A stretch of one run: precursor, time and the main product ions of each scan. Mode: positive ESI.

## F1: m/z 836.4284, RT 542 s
133.0845 103, 147.1007 65, 244.1297 136, 360.1940 63, 516.2411 94, 553.3380 94, 585.3082 108, 586.3022 61, 802.4393 58, 836.4341 999

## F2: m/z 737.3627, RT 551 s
101.0581 94, 124.0786 75, 133.0852 221, 147.0796 62, 177.1124 84, 244.1272 99, 417.2135 57, 462.2327 172, 703.3748 67, 737.3654 999

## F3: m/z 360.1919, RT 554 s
120.0788 368, 129.0685 809, 130.0757 874, 131.0798 493, 135.0257 631, 163.0573 898, 217.1342 412, 218.1377 328, 229.1550 324, 276.1414 999

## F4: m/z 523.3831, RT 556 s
129.1018 198, 130.0763 86, 133.0846 181, 147.0773 117, 209.1288 84, 226.1548 999, 227.1580 90, 262.1257 77, 505.3742 99, 523.3892 75

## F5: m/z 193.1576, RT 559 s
95.0486 223, 104.9783 213, 105.0678 232, 107.0473 594, 120.0813 242, 133.9597 213, 135.0431 999, 152.0590 252, 154.0745 297, 180.1043 242

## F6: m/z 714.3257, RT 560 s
133.0850 85, 217.1338 64, 229.1547 311, 230.1576 110, 382.1743 118, 473.2756 115, 474.2786 92, 495.2557 142, 601.2457 166, 714.3291 999

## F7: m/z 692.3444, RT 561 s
217.1333 131, 220.0785 39, 229.1543 999, 230.1574 118, 245.1283 113, 376.2229 53, 473.2756 252, 474.2791 64

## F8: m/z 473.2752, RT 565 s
119.0842 33, 130.0763 46, 147.0771 44, 217.1333 87, 229.1541 377, 230.1587 42, 239.2000 999, 240.2024 34, 245.1297 106, 376.2235 46

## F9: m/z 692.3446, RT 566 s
217.1337 117, 220.0786 37, 229.1544 999, 230.1574 132, 245.1284 101, 376.2222 48, 473.2753 256, 474.2788 94

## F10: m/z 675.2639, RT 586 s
133.0851 117, 229.1567 76, 285.1183 133, 382.1737 252, 383.1783 74, 436.1845 72, 504.2291 63, 578.2105 65, 641.2767 109, 675.2632 999

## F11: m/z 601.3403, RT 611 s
116.0692 342, 163.0573 175, 183.1490 842, 184.1521 81, 211.1439 999, 212.1468 120, 229.1547 129, 276.1413 247, 326.2070 664, 327.2103 123

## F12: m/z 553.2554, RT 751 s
119.0838 343, 120.0875 135, 121.0908 16, 133.0637 45, 134.0677 25, 263.1278 47, 264.1325 23, 419.1830 42, 532.2802 29, 553.2561 999

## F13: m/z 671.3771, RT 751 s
98.0686 57, 112.0854 260, 119.0840 175, 141.1124 999, 142.1152 82, 267.1215 90, 323.1850 69, 531.2736 161, 532.2795 50, 601.3268 41

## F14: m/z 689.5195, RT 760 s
119.0842 99, 226.9520 222, 295.1181 279, 313.2749 144, 353.2646 699, 354.2681 999, 355.2712 673, 359.2438 255, 359.7446 183, 541.3121 136

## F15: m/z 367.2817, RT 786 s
96.0866 148, 96.9184 186, 114.9666 148, 123.1128 148, 184.8877 637, 217.9886 152, 252.8727 158, 365.1295 220, 365.2876 190, 367.2833 999

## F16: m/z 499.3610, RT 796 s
107.9652 19, 133.0851 24, 158.9648 94, 184.8904 20, 226.9517 167, 283.2604 58, 284.2672 57, 320.8612 20, 497.3434 20, 499.3602 999

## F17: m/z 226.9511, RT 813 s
96.9367 999, 112.9296 283, 114.9457 506, 116.9691 283, 126.9680 374, 137.9613 584, 142.9399 269, 155.9743 534, 159.9430 255, 181.0932 351

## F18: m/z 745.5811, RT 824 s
226.9545 91, 362.9257 80, 381.2979 466, 382.3009 999, 383.3014 475, 387.2745 135, 391.3190 197, 603.5338 160, 604.5306 98, 709.3799 178

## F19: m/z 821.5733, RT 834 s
98.0692 52, 112.0852 313, 119.0841 513, 120.0874 45, 141.1122 999, 142.1149 69, 681.4724 151, 682.4760 68, 722.4974 148, 723.5024 72

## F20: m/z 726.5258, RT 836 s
119.0838 999, 120.0875 151, 129.0533 108, 133.0634 47, 135.0795 48, 226.9507 56, 681.4725 130, 682.4773 68, 722.4337 67, 726.5304 47

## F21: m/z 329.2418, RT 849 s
95.0868 403, 97.0975 411, 105.0291 957, 107.0848 428, 109.0984 512, 129.9861 999, 147.1166 386, 149.0602 504, 191.0286 688, 329.2397 999

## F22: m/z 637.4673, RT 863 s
119.0853 120, 158.9644 239, 226.9511 999, 265.9626 108, 283.2630 206, 294.9378 88, 357.2616 150, 362.9252 394, 430.9143 285, 491.3369 88

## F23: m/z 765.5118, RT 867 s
112.0853 119, 141.1119 210, 158.9650 326, 218.9195 118, 226.9504 999, 265.9625 108, 362.9250 228, 430.9110 151, 498.9014 104, 666.4389 83

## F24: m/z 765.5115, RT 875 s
98.0693 56, 112.0854 276, 119.0840 404, 120.0866 47, 141.1122 999, 142.1156 70, 625.4089 117, 626.4125 70, 666.4366 127, 667.4391 61

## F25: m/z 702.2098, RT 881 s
223.0629 645, 226.9510 984, 281.0519 394, 297.0815 256, 341.0182 281, 355.0697 999, 356.0692 348, 362.9254 288, 371.1011 613, 429.0890 360

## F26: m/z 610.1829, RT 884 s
147.0640 165, 221.0837 356, 239.0944 144, 266.9991 157, 281.0504 183, 285.0093 137, 299.0612 176, 355.0695 999, 356.0702 307, 357.0683 168

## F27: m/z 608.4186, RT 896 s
129.9859 91, 158.9640 40, 226.9511 67, 265.9633 80, 281.0508 33, 283.2629 47, 355.0698 113, 531.3832 42, 587.4424 33, 608.4200 999

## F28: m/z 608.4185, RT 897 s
129.9856 143, 158.9630 48, 226.9515 119, 265.9621 105, 283.2621 114, 355.0702 51, 475.3132 34, 531.3729 41, 587.4395 43, 608.4202 999

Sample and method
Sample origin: Photorhabdus
Instrument: impact
Study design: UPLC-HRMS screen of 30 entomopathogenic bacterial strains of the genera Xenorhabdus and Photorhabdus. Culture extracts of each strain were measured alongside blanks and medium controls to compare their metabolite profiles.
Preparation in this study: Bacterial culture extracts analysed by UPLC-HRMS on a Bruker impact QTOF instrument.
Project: Xenorhabdus Photorhabdus GoetheUni
Tags: Xenorhabdus, Photorhabus
MassIVE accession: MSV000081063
